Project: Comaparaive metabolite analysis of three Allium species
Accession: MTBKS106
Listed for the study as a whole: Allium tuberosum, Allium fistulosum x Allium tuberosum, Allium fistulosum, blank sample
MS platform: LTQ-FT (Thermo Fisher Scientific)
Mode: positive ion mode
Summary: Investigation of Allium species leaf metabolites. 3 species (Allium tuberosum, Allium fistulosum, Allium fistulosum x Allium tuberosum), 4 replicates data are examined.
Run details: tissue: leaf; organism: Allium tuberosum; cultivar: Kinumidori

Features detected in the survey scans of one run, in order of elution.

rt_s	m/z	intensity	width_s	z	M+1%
2488	297.083	3.4e4	24	-	-
2488	389.116	3.1e4	209	-	-
2488	1057.847	1.8e4	27	-	-
2488	379.043	1.4e4	22	-	-
2489	224.012	6.0e4	18	-	-
2489	962.046	3.0e4	32	-	-
2491	454.293	8.4e4	10	-	-
2491	235.183	5.5e4	10	-	-
2491	1070.074	3.2e4	55	-	-
2491	1056.814	3.0e4	57	-	-
2491	532.349	3.0e4	9	-	-
2493	315.088	5.4e4	57	-	-
2493	610.296	4.0e4	18	-	-
2496	391.109	6.1e4	163	-	-
2496	378.040	4.2e4	22	-	-
2498	1409.127	4.8e4	98	-	-
2498	389.104	2.7e4	15	-	-
2498	1408.400	2.2e4	33	-	-
2498	377.047	1.5e4	26	-	-
2500	381.036	4.8e4	104	-	-
2500	962.547	2.2e4	27	-	-
2500	540.603	2.0e4	11	-	-
2500	142.097	1.9e4	8	-	-
2502	390.112	1.1e5	38	-	-
2502	856.660	3.2e4	67	-	-
2502	378.028	2.6e4	23	-	-
2502	266.233	2.2e4	26	-	-
2502	1070.576	2.0e4	49	-	-
2504	253.086	2.8e4	78	-	-
2504	1056.311	2.6e4	55	1	43
2506	1407.789	3.7e4	68	3	156
2506	264.090	3.0e4	64	-	-
2506	1070.326	2.7e4	51	-	-
2506	318.090	2.2e4	43	-	-
2506	1069.573	1.7e4	29	-	-
2510	249.206	3.4e4	17	-	-
2510	1101.666	2.1e4	70	-	-
2510	558.921	1.8e4	39	-	-
2511	1057.096	1.1e5	127	-	-
2511	856.461	3.4e4	23	-	-
